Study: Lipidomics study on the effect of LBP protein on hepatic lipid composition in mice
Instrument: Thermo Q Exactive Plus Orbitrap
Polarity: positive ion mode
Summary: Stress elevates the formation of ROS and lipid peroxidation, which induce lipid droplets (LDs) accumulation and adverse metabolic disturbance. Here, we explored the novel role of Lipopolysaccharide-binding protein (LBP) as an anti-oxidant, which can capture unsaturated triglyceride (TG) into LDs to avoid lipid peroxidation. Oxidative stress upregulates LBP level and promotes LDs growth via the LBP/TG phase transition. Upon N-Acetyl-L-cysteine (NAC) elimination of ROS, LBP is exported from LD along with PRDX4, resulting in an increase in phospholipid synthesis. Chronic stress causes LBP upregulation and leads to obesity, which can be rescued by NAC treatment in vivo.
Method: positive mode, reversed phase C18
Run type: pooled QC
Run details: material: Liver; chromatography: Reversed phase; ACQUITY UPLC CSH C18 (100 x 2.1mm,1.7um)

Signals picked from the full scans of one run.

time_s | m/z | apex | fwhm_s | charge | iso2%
720 | 633.4846 | 5.3e6 | 7 | 1 | -
720 | 716.5818 | 2.5e6 | 7 | - | -
720 | 808.6638 | 1.3e6 | 9 | - | -
721 | 1238.0476 | 7.3e6 | 9 | 1 | 42
721 | 866.6615 | 6.1e6 | 8 | 1 | -
721 | 756.5888 | 4.3e6 | 7 | 1 | -
721 | 839.6999 | 2.7e6 | 6 | 1 | -
722 | 1259.1044 | 2.5e6 | 4 | 1 | -
722 | 638.8633 | 1.3e6 | 4 | - | -
722 | 728.5817 | 1.2e6 | 7 | - | -
722 | 576.5704 | 1.2e6 | 4 | - | -
722 | 265.2519 | 1.2e6 | 4 | - | -
723 | 1264.0634 | 1.5e7 | 7 | 1 | 41
723 | 800.6592 | 5.7e6 | 6 | 1 | 19
723 | 661.5043 | 2.8e6 | 15 | - | -
723 | 594.5814 | 2.3e6 | 6 | - | -
723 | 782.6495 | 1.7e6 | 8 | 1 | -
723 | 638.2663 | 1.1e6 | 4 | - | -
724 | 552.5706 | 3.1e6 | 5 | 1 | -
724 | 582.5804 | 1.6e6 | 5 | - | -
724 | 1187.7475 | 1.1e6 | 16 | - | -
724 | 641.5114 | 1.1e6 | 16 | - | -
726 | 684.5542 | 1.2e6 | 20 | - | -
726 | 601.5187 | 1.0e6 | 29 | - | -
727 | 771.6364 | 3.6e6 | 6 | 1 | -
727 | 692.5817 | 2.2e6 | 16 | - | -
728 | 868.6767 | 4.0e6 | 8 | 1 | -
729 | 700.5868 | 4.4e6 | 6 | 1 | -
729 | 712.6089 | 3.0e6 | 6 | 1 | -
729 | 365.3041 | 1.8e6 | 9 | 1 | -
729 | 652.6232 | 1.5e6 | 5 | - | -
729 | 740.5824 | 1.4e6 | 7 | 1 | -
729 | 660.5548 | 1.0e6 | 46 | - | -
729 | 1189.7622 | 9.5e5 | 25 | - | -
730 | 758.6046 | 6.4e6 | 7 | 1 | -
730 | 647.5599 | 6.3e6 | 7 | 1 | 14
730 | 685.5163 | 5.9e6 | 7 | 1 | 19
730 | 692.6178 | 4.0e6 | 8 | 1 | -
730 | 734.5679 | 1.4e6 | 40 | - | -
730 | 874.6664 | 1.2e6 | 7 | - | -
730 | 665.6553 | 9.8e5 | 4 | - | -
731 | 269.2257 | 1.6e7 | 5 | 1 | -
731 | 629.5499 | 8.5e6 | 7 | 1 | 10
731 | 660.5044 | 7.8e6 | 15 | - | -
731 | 367.3197 | 6.0e6 | 7 | 1 | -
731 | 748.5832 | 5.1e6 | 5 | 1 | -
731 | 638.6336 | 4.1e6 | 6 | - | -
731 | 1290.0743 | 3.7e6 | 8 | 1 | 50
731 | 638.6210 | 2.7e6 | 7 | - | -
731 | 1208.8041 | 1.9e6 | 26 | - | -
731 | 745.6218 | 1.7e6 | 7 | - | -
731 | 721.7173 | 1.7e6 | 8 | - | -
731 | 806.6049 | 1.1e6 | 7 | 1 | -
731 | 635.5439 | 9.6e5 | 33 | - | -
731 | 796.5815 | 9.0e5 | 8 | 1 | -
731 | 693.5861 | 8.8e5 | 14 | 1 | -
731 | 1192.7819 | 8.7e5 | 16 | - | -
731 | 638.4731 | 8.4e5 | 4 | - | -
733 | 566.5494 | 1.0e7 | 5 | 1 | 10
733 | 842.6614 | 7.7e6 | 7 | 1 | 16
733 | 1263.1128 | 3.5e6 | 5 | - | -
733 | 263.2363 | 2.8e6 | 5 | - | -
733 | 738.6235 | 1.4e6 | 7 | 1 | -
733 | 1236.1518 | 1.3e6 | 5 | - | -
733 | 466.4972 | 1.2e6 | 6 | - | -
733 | 411.3977 | 1.1e6 | 5 | - | -
733 | 1205.7771 | 1.0e6 | 20 | - | -
734 | 506.4713 | 7.2e6 | 5 | 1 | -
734 | 746.6056 | 4.5e6 | 6 | 1 | -
734 | 1237.0970 | 4.1e6 | 7 | 1 | -
734 | 264.2679 | 1.8e6 | 6 | - | -
734 | 1210.1371 | 1.3e6 | 4 | - | -
734 | 520.5077 | 1.2e6 | 5 | - | -
734 | 558.5604 | 1.2e6 | 5 | - | -
734 | 974.7460 | 9.6e5 | 6 | - | -
735 | 285.2205 | 4.5e6 | 7 | 1 | -
735 | 695.7015 | 4.2e6 | 5 | 1 | -
735 | 800.6144 | 4.0e6 | 8 | 1 | -
735 | 681.6862 | 3.0e6 | 5 | 1 | -
735 | 666.5652 | 2.3e6 | 5 | 1 | -
735 | 639.6374 | 1.8e6 | 10 | - | -
735 | 667.6702 | 1.5e6 | 5 | 1 | -
735 | 652.6335 | 1.3e6 | 4 | - | -
735 | 632.5367 | 1.3e6 | 7 | - | -
735 | 804.6726 | 8.9e5 | 5 | - | -
735 | 599.5028 | 8.4e5 | 37 | - | -
736 | 832.6619 | 1.7e7 | 5 | 1 | 19
736 | 792.6692 | 1.3e7 | 5 | 1 | 17
736 | 850.6306 | 1.4e6 | 4 | 1 | -
736 | 848.6369 | 1.2e6 | 4 | - | -
736 | 611.5434 | 9.3e5 | 44 | - | -
736 | 202.6669 | 8.8e5 | 5 | - | -
737 | 718.5976 | 5.9e6 | 6 | 1 | 13
737 | 782.6051 | 2.3e6 | 6 | - | -
737 | 902.6968 | 1.6e6 | 8 | 1 | -
737 | 746.6302 | 1.3e6 | 5 | - | -
737 | 1262.1685 | 1.2e6 | 11 | - | -
737 | 948.7322 | 1.2e6 | 5 | 1 | 50
737 | 1240.1853 | 9.7e5 | 8 | - | -
738 | 837.6799 | 3.3e6 | 7 | 1 | 16
